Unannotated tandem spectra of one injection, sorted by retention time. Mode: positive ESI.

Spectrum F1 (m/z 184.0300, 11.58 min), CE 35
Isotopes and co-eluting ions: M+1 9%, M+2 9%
(60.9512,5%)  (86.0969,10%)  (119.0191,9%)  (119.9878,41%)  (124.9999,6%)  (135.0614,3%)  (136.9964,12%)  (137.9979,100%)  (143.0037,11%)  (143.0189,10%)  (155.0067,13%)  (156.0077,35%)  (161.0139,28%)  (161.0293,14%)  (161.0406,4%)  (178.0231,4%)  (179.0237,18%)  (184.0304,4%)

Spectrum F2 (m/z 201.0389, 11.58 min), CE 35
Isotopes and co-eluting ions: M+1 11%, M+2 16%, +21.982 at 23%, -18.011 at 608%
(136.9590,24%)  (136.9963,61%)  (154.9621,40%)  (154.9695,64%)  (155.0067,71%)  (155.0132,11%)  (160.0122,65%)  (172.9729,55%)  (172.9802,17%)  (172.9962,21%)  (176.0260,11%)  (177.9782,21%)  (178.0033,22%)  (178.0228,100%)  (183.0284,13%)  (195.9885,50%)  (196.0123,25%)  (201.0393,18%)

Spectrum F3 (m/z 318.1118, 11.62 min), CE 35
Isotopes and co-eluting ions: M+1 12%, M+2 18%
(128.0557,4%)  (201.0069,6%)  (219.0174,10%)  (230.0326,11%)  (248.0436,46%)  (254.0331,25%)  (268.0486,10%)  (270.0642,20%)  (272.0441,14%)  (272.0796,16%)  (277.0494,4%)  (286.0594,6%)  (288.0745,19%)  (290.0904,81%)  (293.0803,4%)  (295.0958,67%)  (313.1064,100%)  (318.1117,18%)

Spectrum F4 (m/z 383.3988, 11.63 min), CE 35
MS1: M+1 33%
(140.0831,24%)  (193.1331,29%)  (202.1135,22%)  (225.9899,23%)  (248.9471,53%)  (257.2556,22%)  (266.9572,100%)  (267.9589,46%)  (290.9240,56%)  (308.9353,29%)

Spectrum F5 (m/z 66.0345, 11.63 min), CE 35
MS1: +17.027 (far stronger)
(55.4552,2%)  (66.0345,100%)

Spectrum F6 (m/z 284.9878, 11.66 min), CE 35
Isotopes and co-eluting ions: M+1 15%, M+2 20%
(51.9619,54%)  (53.0217,52%)  (163.9340,58%)  (173.9931,62%)  (211.0007,66%)  (226.9131,69%)  (245.1141,100%)  (260.8777,58%)  (261.9930,57%)  (280.0028,69%)

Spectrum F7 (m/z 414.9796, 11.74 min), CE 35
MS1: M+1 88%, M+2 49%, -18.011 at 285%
(79.0064,24%)  (82.9264,19%)  (84.0201,20%)  (86.9790,20%)  (90.0385,20%)  (98.0808,23%)  (107.8633,20%)  (119.0856,81%)  (160.2081,23%)  (210.9638,29%)  (251.9798,100%)  (268.2921,23%)  (269.9926,23%)  (274.9976,25%)  (305.3298,22%)  (315.9718,24%)  (379.3722,31%)  (383.9365,24%)

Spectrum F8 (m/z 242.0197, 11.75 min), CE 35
(151.9775,5%)  (172.1158,6%)  (174.9810,4%)  (177.9778,6%)  (193.9902,4%)  (194.9871,18%)  (195.9612,9%)  (195.9877,100%)  (212.9979,15%)  (213.9770,8%)  (213.9982,89%)  (218.0026,8%)  (218.9665,38%)  (219.0037,50%)  (236.9554,5%)  (236.9942,5%)  (237.0140,38%)  (242.0199,13%)

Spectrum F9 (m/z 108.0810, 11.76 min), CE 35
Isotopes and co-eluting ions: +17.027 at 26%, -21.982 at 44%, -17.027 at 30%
(79.8752,1%)  (98.8804,1%)  (108.0811,100%)

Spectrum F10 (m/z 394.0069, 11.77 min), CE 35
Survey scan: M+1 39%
(62.9083,21%)  (192.9894,26%)  (202.9874,21%)  (216.0053,52%)  (234.0153,23%)  (251.0186,21%)  (253.1682,23%)  (274.9600,100%)

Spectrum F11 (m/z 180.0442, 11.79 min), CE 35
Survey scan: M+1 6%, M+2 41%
(116.9885,6%)  (134.9989,95%)  (153.0094,100%)  (158.0149,35%)  (176.0254,52%)

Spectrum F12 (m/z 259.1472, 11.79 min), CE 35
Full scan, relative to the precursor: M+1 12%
(52.0560,4%)  (84.8898,4%)  (104.1074,7%)  (105.1108,16%)  (124.9999,4%)  (133.1016,4%)  (157.0589,4%)  (194.9661,5%)  (197.1752,4%)  (209.9677,6%)  (212.9761,100%)  (216.9679,4%)  (217.1584,4%)  (226.9149,4%)  (231.1750,5%)  (235.9920,78%)

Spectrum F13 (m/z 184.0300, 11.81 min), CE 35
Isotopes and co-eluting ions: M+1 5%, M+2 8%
(60.9513,4%)  (117.0512,4%)  (118.0352,6%)  (119.9878,40%)  (135.0616,3%)  (136.9964,12%)  (137.9979,100%)  (143.0036,10%)  (143.0302,3%)  (154.0104,3%)  (155.0068,18%)  (156.0077,43%)  (160.0127,5%)  (161.0138,29%)  (161.0406,7%)  (178.0225,6%)  (179.0238,20%)  (179.0515,3%)

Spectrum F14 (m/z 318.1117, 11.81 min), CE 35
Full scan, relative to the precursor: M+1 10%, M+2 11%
(128.0555,3%)  (201.0067,4%)  (219.0171,9%)  (230.0333,14%)  (248.0435,38%)  (254.0334,25%)  (268.0484,11%)  (270.0643,19%)  (271.0598,3%)  (272.0436,14%)  (272.0798,18%)  (277.0859,3%)  (286.0593,7%)  (288.0748,21%)  (290.0904,79%)  (295.0958,75%)  (313.1063,100%)  (318.1114,18%)

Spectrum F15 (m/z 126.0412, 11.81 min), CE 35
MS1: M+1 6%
(58.9732,8%)  (66.9914,8%)  (75.9375,11%)  (83.0152,9%)  (85.0514,13%)  (91.0673,8%)  (101.0255,52%)  (102.0223,100%)  (103.0256,78%)  (108.0117,42%)  (119.0359,28%)  (120.0147,12%)  (120.0327,68%)  (121.0152,55%)  (121.0297,9%)  (121.0361,54%)

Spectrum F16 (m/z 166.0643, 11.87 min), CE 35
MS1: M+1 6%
(76.0250,2%)  (82.0144,17%)  (84.0119,10%)  (100.0248,82%)  (101.0256,3%)  (102.0223,64%)  (118.0351,44%)  (120.0144,28%)  (120.0326,46%)  (123.0406,3%)  (125.0197,4%)  (125.0381,5%)  (138.0247,8%)  (138.0429,3%)  (141.0509,3%)  (143.0301,100%)  (161.0407,27%)  (161.0584,4%)

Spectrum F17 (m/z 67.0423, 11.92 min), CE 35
(67.0298,100%)  (67.0378,24%)  (67.0423,36%)  (67.0548,16%)

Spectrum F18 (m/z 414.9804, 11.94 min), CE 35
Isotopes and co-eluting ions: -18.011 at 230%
(76.0457,18%)  (91.0581,17%)  (119.0811,16%)  (119.0858,53%)  (216.8142,31%)  (216.8267,100%)  (250.9798,27%)  (251.9810,60%)  (254.9757,18%)  (274.9966,22%)  (301.9984,29%)  (344.8850,28%)  (404.0405,20%)

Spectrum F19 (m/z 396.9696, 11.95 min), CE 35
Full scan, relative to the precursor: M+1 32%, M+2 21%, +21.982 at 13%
(55.9591,21%)  (98.9451,20%)  (192.9893,100%)  (211.0000,62%)  (216.0057,86%)  (234.0157,43%)  (237.1952,21%)  (238.2443,24%)  (239.0215,38%)  (245.2849,22%)  (278.2834,24%)  (317.3071,22%)  (331.0734,29%)

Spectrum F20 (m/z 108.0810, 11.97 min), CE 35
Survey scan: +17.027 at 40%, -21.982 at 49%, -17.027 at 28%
(54.0674,1%)  (61.9663,1%)  (67.0551,2%)  (83.0007,1%)  (85.0836,2%)  (87.9039,1%)  (98.9824,1%)  (108.0811,100%)

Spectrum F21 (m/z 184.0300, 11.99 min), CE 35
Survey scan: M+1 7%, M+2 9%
(60.9512,4%)  (117.0511,3%)  (118.0351,3%)  (119.9878,36%)  (135.0616,3%)  (136.0454,4%)  (136.9963,15%)  (137.9709,3%)  (137.9979,100%)  (143.0036,8%)  (143.0300,3%)  (155.0067,17%)  (156.0077,51%)  (161.0138,29%)  (161.0405,6%)  (178.0226,6%)  (179.0237,25%)  (184.0298,5%)

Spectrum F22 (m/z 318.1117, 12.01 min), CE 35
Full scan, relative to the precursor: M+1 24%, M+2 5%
(128.0557,3%)  (146.0664,3%)  (201.0066,6%)  (219.0172,10%)  (230.0329,11%)  (248.0436,53%)  (254.0331,22%)  (268.0485,9%)  (270.0642,20%)  (272.0435,15%)  (272.0797,19%)  (286.0591,5%)  (288.0747,19%)  (290.0905,80%)  (293.0799,3%)  (295.0959,75%)  (313.1064,100%)  (318.1120,19%)

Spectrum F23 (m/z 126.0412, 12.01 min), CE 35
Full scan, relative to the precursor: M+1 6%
(79.9305,12%)  (84.0116,12%)  (84.9275,14%)  (85.0513,14%)  (101.0253,68%)  (102.0222,98%)  (102.9377,11%)  (103.0195,13%)  (103.0256,94%)  (118.0356,16%)  (119.0356,61%)  (120.0327,100%)  (121.0151,61%)  (121.0296,14%)  (121.0360,66%)

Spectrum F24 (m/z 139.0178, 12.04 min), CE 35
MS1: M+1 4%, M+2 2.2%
(51.9280,6%)  (56.9656,100%)  (66.9615,7%)  (75.0737,6%)  (75.9902,8%)  (97.9919,10%)  (116.0022,9%)

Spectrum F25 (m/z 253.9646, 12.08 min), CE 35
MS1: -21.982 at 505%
(52.9348,4%)  (71.9537,4%)  (90.0944,4%)  (92.9932,4%)  (149.8413,4%)  (199.1876,4%)  (212.9382,88%)  (230.9487,100%)  (248.9467,57%)  (249.0412,7%)  (253.9644,18%)

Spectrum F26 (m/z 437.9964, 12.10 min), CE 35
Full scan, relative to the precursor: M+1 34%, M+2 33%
(51.0739,12%)  (67.0701,15%)  (72.9471,13%)  (74.0654,13%)  (76.0888,15%)  (192.9478,17%)  (214.2133,100%)  (214.2264,69%)  (239.1493,15%)  (251.9805,37%)  (274.9587,79%)  (274.9959,18%)  (297.7323,14%)  (301.9745,28%)  (322.8992,13%)  (374.8048,14%)  (380.1243,13%)

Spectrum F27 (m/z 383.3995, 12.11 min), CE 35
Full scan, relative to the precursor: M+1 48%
(58.0560,19%)  (67.0152,23%)  (69.9712,26%)  (121.8374,20%)  (124.9147,21%)  (192.1175,22%)  (193.1338,36%)  (194.1445,19%)  (204.2011,26%)  (248.9466,57%)  (265.2407,22%)  (266.9581,100%)  (267.9582,38%)  (274.2776,20%)  (274.2949,20%)  (308.9350,54%)  (379.4431,25%)  (379.7190,29%)

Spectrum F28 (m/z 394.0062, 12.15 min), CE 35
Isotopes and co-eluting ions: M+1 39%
(55.9077,10%)  (72.0282,8%)  (72.9591,8%)  (75.9744,8%)  (109.1296,9%)  (140.8341,8%)  (178.7891,10%)  (179.9282,9%)  (211.0003,11%)  (215.0116,100%)  (216.0052,15%)  (274.9601,38%)

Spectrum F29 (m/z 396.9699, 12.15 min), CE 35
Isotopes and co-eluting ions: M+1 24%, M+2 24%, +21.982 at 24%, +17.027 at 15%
(56.9812,13%)  (99.9534,10%)  (159.0608,13%)  (192.9898,41%)  (210.9998,40%)  (214.8365,27%)  (214.8496,100%)  (216.0058,40%)  (234.0154,30%)  (272.0069,14%)  (301.9761,19%)  (349.7525,11%)  (370.8975,12%)

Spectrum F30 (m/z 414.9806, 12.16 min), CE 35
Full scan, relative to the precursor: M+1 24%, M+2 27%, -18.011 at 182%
(52.8968,28%)  (69.9539,33%)  (72.8893,29%)  (72.9446,30%)  (72.9524,28%)  (87.1197,29%)  (119.0859,87%)  (120.1244,26%)  (130.0115,34%)  (210.0983,31%)  (251.9810,100%)  (254.9749,44%)  (359.6648,30%)  (380.0005,39%)  (380.0247,37%)  (395.2872,32%)

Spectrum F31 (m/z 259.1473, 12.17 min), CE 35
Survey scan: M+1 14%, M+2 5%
(70.0309,4%)  (73.0632,4%)  (73.0843,4%)  (83.0859,4%)  (133.1011,5%)  (212.9760,100%)  (218.9595,8%)  (218.9712,8%)  (228.2401,5%)  (230.9856,5%)  (235.9918,73%)

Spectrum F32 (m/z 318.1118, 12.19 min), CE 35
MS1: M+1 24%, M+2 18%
(128.0556,4%)  (201.0068,6%)  (219.0175,10%)  (230.0328,14%)  (248.0435,43%)  (254.0330,23%)  (268.0490,8%)  (270.0643,17%)  (272.0434,13%)  (272.0798,15%)  (277.0854,3%)  (286.0602,7%)  (288.0746,15%)  (290.0903,69%)  (293.0800,5%)  (295.0957,70%)  (313.1063,100%)  (318.1118,17%)

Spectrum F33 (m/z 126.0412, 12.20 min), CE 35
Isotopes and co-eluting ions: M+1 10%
(84.9275,17%)  (85.0514,14%)  (100.0246,8%)  (101.0255,27%)  (102.0224,100%)  (103.0193,12%)  (103.0256,75%)  (117.1149,9%)  (119.0358,26%)  (120.0140,10%)  (120.0326,63%)  (121.0151,27%)  (121.0295,10%)  (121.0361,64%)  (126.0413,12%)

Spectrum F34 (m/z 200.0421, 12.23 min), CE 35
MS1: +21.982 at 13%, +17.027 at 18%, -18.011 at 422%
(83.0942,10%)  (113.1078,11%)  (132.9661,15%)  (134.9637,13%)  (135.9998,43%)  (150.9765,24%)  (152.9740,30%)  (153.0097,13%)  (153.9660,18%)  (153.9755,22%)  (154.0104,83%)  (158.0150,13%)  (159.0157,65%)  (171.9766,23%)  (176.0263,11%)  (177.0263,100%)  (194.9863,69%)  (200.0425,14%)

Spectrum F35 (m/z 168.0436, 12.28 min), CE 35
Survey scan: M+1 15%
(84.0119,8%)  (100.0249,3%)  (102.0223,71%)  (104.0015,3%)  (120.0326,70%)  (121.9937,4%)  (122.0118,30%)  (125.0376,8%)  (126.0221,6%)  (127.0177,3%)  (140.0039,6%)  (140.0222,14%)  (143.0484,7%)  (145.0094,17%)  (145.0277,100%)  (163.0201,19%)  (163.0381,38%)  (168.0435,26%)

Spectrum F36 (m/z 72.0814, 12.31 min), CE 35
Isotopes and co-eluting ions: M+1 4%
(55.0550,21%)  (56.0502,1%)  (57.0581,6%)  (72.0815,100%)

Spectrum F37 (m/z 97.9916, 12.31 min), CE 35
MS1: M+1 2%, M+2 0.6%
(56.9655,100%)

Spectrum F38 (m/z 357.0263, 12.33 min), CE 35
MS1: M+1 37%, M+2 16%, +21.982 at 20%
(60.0786,22%)  (75.9816,28%)  (120.9213,20%)  (131.8523,19%)  (194.1271,20%)  (204.0114,22%)  (208.2506,22%)  (208.9365,22%)  (237.8595,19%)  (240.2905,20%)  (246.0306,57%)  (264.0413,67%)  (289.9947,61%)  (304.9044,100%)  (311.0583,26%)  (321.7068,19%)  (333.9846,25%)  (351.4061,20%)

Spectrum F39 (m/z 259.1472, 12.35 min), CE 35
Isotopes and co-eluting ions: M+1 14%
(63.0271,14%)  (151.0060,42%)  (159.0409,8%)  (209.9682,9%)  (212.9619,19%)  (212.9762,90%)  (214.0088,37%)  (214.0216,100%)  (217.1585,15%)  (228.7914,8%)  (235.9594,10%)  (235.9920,83%)

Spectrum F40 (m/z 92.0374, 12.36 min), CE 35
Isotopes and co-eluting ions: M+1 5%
(52.0190,100%)  (52.0203,13%)  (65.0267,17%)  (92.0373,9%)

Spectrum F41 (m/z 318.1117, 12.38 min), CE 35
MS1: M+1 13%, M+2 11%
(128.0556,6%)  (201.0067,5%)  (219.0169,11%)  (230.0329,11%)  (248.0434,44%)  (254.0329,23%)  (268.0485,8%)  (270.0645,22%)  (272.0433,21%)  (272.0795,20%)  (286.0593,7%)  (288.0746,17%)  (290.0903,74%)  (293.0802,5%)  (295.0957,70%)  (300.0723,7%)  (313.1062,100%)  (318.1116,18%)

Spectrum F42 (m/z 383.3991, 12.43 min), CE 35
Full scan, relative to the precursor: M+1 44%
(69.0110,29%)  (172.0507,30%)  (193.1337,39%)  (252.0730,44%)  (266.9572,100%)  (267.9580,43%)  (290.9244,95%)  (300.0866,34%)  (342.0401,45%)  (343.0353,44%)  (351.4340,35%)  (359.9789,54%)  (377.9889,99%)

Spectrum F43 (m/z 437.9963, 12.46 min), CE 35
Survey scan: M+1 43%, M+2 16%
(89.0603,19%)  (226.9641,21%)  (239.1486,25%)  (251.9801,31%)  (270.2805,19%)  (274.9592,100%)  (322.9650,20%)  (363.0116,30%)  (415.0076,41%)  (415.0529,83%)

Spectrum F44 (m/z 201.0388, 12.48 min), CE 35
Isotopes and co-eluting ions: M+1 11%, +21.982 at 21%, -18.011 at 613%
(84.0451,16%)  (90.0554,18%)  (134.9990,13%)  (136.9587,35%)  (136.9964,70%)  (153.0096,13%)  (154.9627,23%)  (154.9693,66%)  (155.0067,57%)  (160.0126,73%)  (172.9727,36%)  (172.9801,21%)  (172.9964,11%)  (177.9777,18%)  (178.0228,100%)  (195.9884,39%)  (196.0124,15%)  (201.0392,14%)

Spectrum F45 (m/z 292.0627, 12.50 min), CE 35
(200.0253,3%)  (202.0412,5%)  (214.2433,10%)  (214.2566,6%)  (218.0355,3%)  (219.0203,2%)  (228.0201,12%)  (246.0307,73%)  (251.0030,2%)  (264.0412,100%)  (269.0133,18%)  (269.0466,32%)  (287.0570,38%)  (292.0623,4%)

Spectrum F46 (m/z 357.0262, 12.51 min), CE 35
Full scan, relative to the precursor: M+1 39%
(55.0030,18%)  (58.9082,17%)  (91.1080,19%)  (95.9571,21%)  (201.0872,24%)  (206.2255,20%)  (219.7536,71%)  (246.0307,29%)  (264.0416,66%)  (274.0112,25%)  (278.0602,20%)  (282.9796,27%)  (286.8939,66%)  (289.9937,46%)  (291.9165,23%)  (304.9042,100%)  (311.0578,22%)  (322.9143,35%)

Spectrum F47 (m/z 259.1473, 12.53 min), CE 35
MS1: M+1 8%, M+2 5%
(56.9519,7%)  (63.0270,21%)  (97.9036,8%)  (127.1717,11%)  (151.0059,46%)  (158.8544,9%)  (212.9605,16%)  (212.9760,100%)  (220.7433,22%)  (231.1746,11%)  (235.9922,79%)

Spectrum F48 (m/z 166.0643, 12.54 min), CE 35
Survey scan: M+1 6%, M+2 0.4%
(82.0143,16%)  (84.0119,14%)  (100.0247,82%)  (101.0253,4%)  (102.0222,95%)  (118.0351,48%)  (119.0359,4%)  (120.0143,28%)  (120.0326,73%)  (125.0196,4%)  (125.0380,10%)  (138.0248,11%)  (138.0430,6%)  (141.0509,3%)  (143.0301,100%)  (143.0482,14%)  (161.0407,31%)  (161.0591,6%)

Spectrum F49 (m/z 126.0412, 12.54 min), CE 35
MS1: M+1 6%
(73.0099,9%)  (85.0513,10%)  (101.0254,52%)  (102.0223,100%)  (103.0194,14%)  (103.0255,80%)  (111.9957,9%)  (119.0359,37%)  (120.0325,70%)  (121.0151,52%)  (121.0359,64%)  (126.0412,12%)

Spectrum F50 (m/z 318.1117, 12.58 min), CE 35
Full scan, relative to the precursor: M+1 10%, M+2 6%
(128.0557,3%)  (201.0064,4%)  (215.8017,10%)  (219.0173,9%)  (230.0327,9%)  (248.0436,45%)  (254.0331,23%)  (268.0483,7%)  (270.0643,18%)  (272.0439,16%)  (272.0798,19%)  (286.0589,5%)  (288.0748,17%)  (290.0904,70%)  (293.0803,4%)  (295.0959,60%)  (313.1063,100%)  (318.1116,15%)

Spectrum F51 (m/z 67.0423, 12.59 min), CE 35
(58.8986,75%)  (67.0424,100%)

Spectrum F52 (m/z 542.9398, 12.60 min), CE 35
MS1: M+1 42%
(54.8997,48%)  (75.9154,48%)  (79.9950,47%)  (80.0586,43%)  (223.7441,47%)  (245.0506,90%)  (250.9795,100%)

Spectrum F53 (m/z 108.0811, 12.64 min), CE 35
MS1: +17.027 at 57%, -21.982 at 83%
(66.9016,2%)  (104.1385,1%)  (108.0811,100%)

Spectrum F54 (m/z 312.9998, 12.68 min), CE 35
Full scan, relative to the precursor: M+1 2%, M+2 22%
(72.9348,16%)  (91.0546,100%)  (134.9989,36%)  (149.0235,42%)  (153.0094,38%)  (158.0149,70%)  (176.0255,98%)  (181.0309,35%)  (193.1339,19%)  (199.0415,41%)  (204.2340,14%)  (216.9015,23%)  (216.9141,55%)  (271.9284,15%)  (286.9064,26%)  (289.9248,21%)  (289.9410,25%)  (307.9389,19%)

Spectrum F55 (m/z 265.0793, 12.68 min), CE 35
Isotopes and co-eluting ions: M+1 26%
(60.0815,3%)  (81.0341,4%)  (104.1073,8%)  (182.9901,3%)  (192.9892,10%)  (201.0004,5%)  (210.9997,6%)  (215.9719,6%)  (216.0049,3%)  (224.0533,2%)  (234.0164,4%)  (238.9509,7%)  (242.0636,100%)  (260.0740,18%)  (265.0798,10%)

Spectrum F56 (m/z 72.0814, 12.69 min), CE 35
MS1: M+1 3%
(55.0550,18%)  (57.0580,6%)  (72.0814,100%)

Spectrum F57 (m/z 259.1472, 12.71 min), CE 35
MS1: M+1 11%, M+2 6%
(67.0256,6%)  (86.0376,6%)  (113.0446,6%)  (127.1381,7%)  (148.1864,6%)  (151.0061,11%)  (194.9492,8%)  (209.9683,11%)  (212.9605,22%)  (212.9761,100%)  (217.1588,8%)  (220.2067,23%)  (230.9863,8%)  (231.1745,9%)  (235.9919,76%)  (253.9788,8%)

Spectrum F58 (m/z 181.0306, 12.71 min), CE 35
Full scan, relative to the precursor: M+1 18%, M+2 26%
(116.9885,6%)  (134.9989,94%)  (153.0094,100%)  (158.0148,34%)  (176.0254,52%)  (181.0310,2%)

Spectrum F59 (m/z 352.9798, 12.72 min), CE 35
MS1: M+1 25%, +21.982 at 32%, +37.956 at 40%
(59.9667,12%)  (61.9018,12%)  (101.0173,13%)  (102.0482,12%)  (137.8450,12%)  (147.9295,12%)  (184.1981,12%)  (192.9897,91%)  (211.0002,74%)  (216.0053,100%)  (234.0160,54%)  (239.0214,37%)  (253.2781,15%)  (326.8849,18%)

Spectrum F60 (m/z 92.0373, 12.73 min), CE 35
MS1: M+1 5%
(50.9729,7%)  (52.0190,100%)  (59.0062,6%)  (65.0266,16%)  (75.8934,7%)  (83.0893,6%)  (92.0374,11%)

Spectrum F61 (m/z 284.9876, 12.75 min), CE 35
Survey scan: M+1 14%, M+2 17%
(110.0715,100%)  (148.1318,45%)  (150.9763,64%)  (197.1352,44%)  (226.9297,42%)

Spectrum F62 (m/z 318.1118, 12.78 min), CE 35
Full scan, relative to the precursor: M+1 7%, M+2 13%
(201.0065,8%)  (217.1414,9%)  (219.0172,9%)  (230.0331,16%)  (248.0435,52%)  (254.0329,22%)  (268.0488,9%)  (270.0638,17%)  (272.0434,16%)  (272.0797,17%)  (277.0489,4%)  (286.0588,5%)  (288.0745,18%)  (290.0902,77%)  (293.0795,5%)  (295.0957,73%)  (313.1063,100%)  (318.1120,20%)

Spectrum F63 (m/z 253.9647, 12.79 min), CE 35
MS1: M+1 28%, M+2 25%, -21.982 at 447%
(60.0173,5%)  (73.9388,4%)  (75.9688,5%)  (78.0946,5%)  (98.0666,5%)  (156.8977,5%)  (199.1569,5%)  (208.0123,12%)  (208.9671,4%)  (212.9382,100%)  (230.9486,96%)  (232.9533,4%)  (236.0913,5%)  (248.9466,62%)  (253.9644,15%)

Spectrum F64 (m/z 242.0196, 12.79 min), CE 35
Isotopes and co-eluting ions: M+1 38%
(72.9357,5%)  (76.0302,5%)  (118.0813,5%)  (129.1282,5%)  (151.9769,7%)  (172.1163,9%)  (194.9866,22%)  (195.9613,8%)  (195.9876,100%)  (210.9646,7%)  (212.9974,25%)  (213.9983,98%)  (218.9660,44%)  (219.0038,45%)  (236.0136,6%)  (236.9462,5%)  (237.0142,44%)  (242.0190,8%)

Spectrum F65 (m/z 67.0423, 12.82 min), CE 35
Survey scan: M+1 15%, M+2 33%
(54.3544,100%)  (55.3064,98%)  (57.5821,94%)

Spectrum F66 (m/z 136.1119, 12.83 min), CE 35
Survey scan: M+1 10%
(121.0887,2%)  (136.1121,100%)

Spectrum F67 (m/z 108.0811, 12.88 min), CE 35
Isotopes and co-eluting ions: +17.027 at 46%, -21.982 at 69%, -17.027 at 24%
(50.9663,1%)  (98.0646,1%)  (108.0811,100%)

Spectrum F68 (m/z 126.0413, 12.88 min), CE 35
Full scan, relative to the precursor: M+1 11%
(59.0681,10%)  (78.8707,10%)  (84.9277,15%)  (85.0515,16%)  (86.9589,12%)  (100.0248,11%)  (101.0255,38%)  (102.0223,100%)  (103.0191,11%)  (103.0256,87%)  (119.0361,31%)  (120.0327,68%)  (121.0153,43%)  (121.0358,62%)

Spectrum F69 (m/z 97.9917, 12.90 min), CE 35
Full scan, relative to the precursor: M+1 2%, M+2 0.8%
(56.9656,100%)

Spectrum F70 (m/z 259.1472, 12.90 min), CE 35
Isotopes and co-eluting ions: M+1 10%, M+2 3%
(69.9285,10%)  (72.9110,8%)  (72.9513,9%)  (82.1071,7%)  (87.0421,8%)  (105.9227,8%)  (175.1105,8%)  (194.9497,14%)  (209.9673,17%)  (212.9605,23%)  (212.9763,100%)  (217.1582,15%)  (230.9860,9%)  (235.9920,100%)

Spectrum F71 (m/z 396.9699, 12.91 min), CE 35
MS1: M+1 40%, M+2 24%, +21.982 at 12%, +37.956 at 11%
(55.0189,9%)  (57.0546,9%)  (63.0729,10%)  (72.9209,10%)  (192.9896,42%)  (211.0003,31%)  (214.8444,100%)  (216.0053,29%)  (234.0157,17%)  (239.0214,17%)  (272.2218,12%)  (282.1199,11%)  (302.1242,10%)  (370.8744,11%)  (380.2282,11%)

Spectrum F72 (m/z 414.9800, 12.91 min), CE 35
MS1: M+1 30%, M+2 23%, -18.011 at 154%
(119.0463,33%)  (119.0856,100%)  (251.9803,95%)  (254.9754,40%)  (274.9971,51%)

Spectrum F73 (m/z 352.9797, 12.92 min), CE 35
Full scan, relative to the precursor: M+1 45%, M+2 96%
(60.0005,14%)  (77.0786,11%)  (88.0572,12%)  (122.9290,12%)  (123.1241,12%)  (151.0798,13%)  (192.9894,100%)  (211.0002,80%)  (213.0245,11%)  (216.0053,83%)  (216.1197,73%)  (216.1329,27%)  (234.0161,73%)  (239.0212,20%)  (261.9521,12%)  (301.9992,15%)  (308.2430,13%)  (326.8870,22%)

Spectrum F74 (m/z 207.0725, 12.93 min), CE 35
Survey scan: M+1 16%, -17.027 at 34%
(76.0065,12%)  (100.0246,37%)  (118.0350,22%)  (143.0300,100%)  (161.0405,34%)  (166.0458,20%)  (179.0059,14%)  (179.1185,13%)  (180.9601,14%)  (198.9707,15%)

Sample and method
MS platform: Q Exactive
Run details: run type: pooled QC; method: HILIC positive mode DDA; chromatography: HILIC; SeQuant ZIC- pHILIC (150 x 2.1mm,5um); material: Marine particulate matter
Project: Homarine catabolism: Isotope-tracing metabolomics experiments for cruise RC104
